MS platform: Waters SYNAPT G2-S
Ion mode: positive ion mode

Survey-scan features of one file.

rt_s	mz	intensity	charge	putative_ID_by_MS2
180	327.177	1.2e4	-
180	463.085	9.0e3	-
180	304.120	9.0e3	-
180	147.081	8.6e3	-
180	159.081	8.4e3	-
180	322.131	7.3e3	-
180	287.091	7.1e3	-
180	191.070	5.9e3	-
183	385.147	1.5e5	1
183	209.115	3.7e4	-
183	242.139	2.7e4	-
183	378.985	1.4e4	-
183	186.092	6.1e3	-
187	447.091	7.9e4	1	C21H19O11+
187	264.120	4.8e4	1
187	351.137	3.4e4	-
187	285.075	3.4e4	-
187	225.110	2.2e4	-
187	109.102	1.9e4	-
187	355.172	1.6e4	-
187	313.161	1.5e4	-
187	317.156	9.6e3	-
187	167.107	8.5e3	-
192	252.120	7.8e5	-
192	371.130	2.2e5	-
192	105.070	4.9e4	-
192	226.144	3.8e4	-
192	133.065	2.9e4	-
192	208.097	2.1e4	-
192	195.100	1.8e4	-
192	231.141	1.7e4	-
192	383.130	1.5e4	-
192	351.016	1.0e4	1
192	413.177	8.9e3	1
196	220.064	3.5e5	-
196	118.066	2.2e5	-
196	146.061	1.8e5	-
196	270.079	1.2e5	-	C12H16NO4S+
196	190.123	8.6e4	-
196	266.136	7.0e4	-
196	287.054	4.2e4	-
196	174.092	3.7e4	-
196	297.167	1.9e4	-
196	295.151	1.5e4	1
196	491.117	1.2e4	-
196	311.182	1.0e4	-
196	123.044	7.5e3	-
196	325.162	5.9e3	-
196	210.112	5.8e3	-
196	315.086	5.5e3	-
196	395.202	5.4e3	-
201	175.148	1.6e5	-
201	409.183	1.0e5	-
201	387.162	1.0e5	-
201	269.136	7.1e4	-
201	457.203	4.6e4	-
201	401.141	4.3e4	-
201	371.167	3.6e4	1
201	133.102	2.7e4	-
201	199.022	2.6e4	-
201	234.149	2.4e4	-
201	119.086	2.2e4	-
201	233.151	1.7e4	-
201	369.189	1.4e4	-
201	285.130	1.1e4	-
201	358.222	1.1e4	-
201	459.218	1.0e4	-
201	351.179	6.0e3	-
201	394.194	6.0e3	-
201	357.187	5.7e3	-
201	290.137	5.6e3	-
201	355.135	5.5e3	-
204	103.055	6.6e5	-
204	411.198	2.9e5	1
204	372.238	6.9e4	-
204	306.132	2.1e4	-
204	331.172	1.8e4	-
204	477.101	9.2e3	-
204	441.209	5.3e3	-
209	519.112	3.8e5	-
209	271.060	1.4e5	1
209	255.065	8.6e4	1
209	177.164	6.9e4	-
209	313.162	3.5e4	-
209	287.146	2.5e4	-
209	429.208	2.5e4	-
209	226.144	2.3e4	-
209	235.167	1.7e4	1
209	295.188	1.6e4	-
209	376.222	1.6e4	-
209	121.102	1.6e4	-
209	309.167	1.3e4	-
209	239.125	1.1e4	-
209	209.153	8.1e3	-
209	216.138	7.6e3	-
209	263.126	6.4e3	-
213	207.100	3.0e4	-
213	267.157	2.4e4	-
213	321.167	1.7e4	-
213	407.167	1.7e4	-
213	455.225	1.4e4	-
213	308.151	1.0e4	-
213	240.159	8.4e3	-
213	292.116	7.2e3	-
213	231.136	6.9e3	-
213	253.142	6.3e3	-
213	341.193	5.3e3	-
217	297.144	2.4e5	1	C14H21N2O5+
217	130.066	6.7e4	-
217	240.121	6.1e4	-
217	192.102	5.0e4	-
217	293.136	2.6e4	-
217	279.134	1.5e4	-
217	161.060	8.0e3	-
217	345.151	7.9e3	1
217	393.188	7.9e3	-
217	321.131	7.7e3	-
217	195.137	5.3e3	-
222	251.162	5.5e4	-
222	285.075	2.1e4	-
222	237.148	1.2e4	-
222	291.120	1.1e4	-
222	191.143	1.1e4	-
222	238.108	8.7e3	-
222	397.146	8.1e3	-
222	219.138	7.5e3	-
222	260.090	6.4e3	-
222	333.131	5.7e3	-
225	278.136	2.1e5	-
225	239.140	8.7e4	-
225	413.214	8.5e4	-
225	238.144	2.5e4	-
225	300.118	2.4e4	-
225	372.238	2.2e4	-
225	413.141	2.2e4	-
225	163.112	2.1e4	-
225	295.188	1.8e4	-
225	193.086	1.1e4	-
225	237.110	9.7e3	-
225	225.110	6.6e3	-
225	135.117	6.2e3	-
225	455.187	6.0e3	-
230	280.152	1.7e4	-
230	507.112	1.4e4	-
230	240.160	1.1e4	-
230	399.162	5.8e3	-
230	163.075	5.4e3	-
230	235.094	5.3e3	-
230	132.081	5.2e3	-
234	269.172	5.3e4	1
234	411.162	4.3e4	-
234	357.188	2.5e4	-
234	209.117	1.9e4	-
234	247.133	1.6e4	-
234	425.177	8.8e3	-
234	256.154	7.2e3	-
234	201.127	6.3e3	-
234	343.135	5.6e3	-
239	238.105	3.8e4	-
239	395.203	1.5e4	-
239	294.131	1.3e4	-
239	461.106	1.0e4	-
239	372.144	7.5e3	-
239	141.091	7.3e3	-
239	165.091	7.0e3	-
242	385.182	2.3e4	1
242	249.074	1.6e4	-
242	275.125	1.2e4	-
242	477.102	1.1e4	-
242	185.115	8.9e3	-
242	121.065	6.9e3	-
242	167.070	6.9e3	-
246	409.182	3.4e5	1
246	303.131	9.6e4	-
246	175.148	7.2e4	-	C13H19+
246	195.100	6.3e4	1
246	133.102	3.4e4	-
246	233.152	2.0e4	-
246	383.167	1.5e4	-
246	119.086	1.4e4	-
246	301.071	9.1e3	-
246	109.102	8.0e3	-
246	385.147	6.6e3	-
246	369.189	6.2e3	-
246	287.055	5.2e3	-
251	293.136	1.3e5	-
251	351.016	5.6e4	1
251	235.133	2.2e4	1
251	223.131	1.1e4	-
251	473.104	8.9e3	-
251	207.065	8.9e3	-
251	253.143	8.6e3	-
251	259.096	7.2e3	-
251	497.141	6.1e3	-
251	301.161	5.6e3	-
251	309.110	5.3e3	-
255	292.152	8.9e5	-
255	252.159	4.1e5	-
255	177.128	1.2e5	-
255	271.060	7.8e4	1
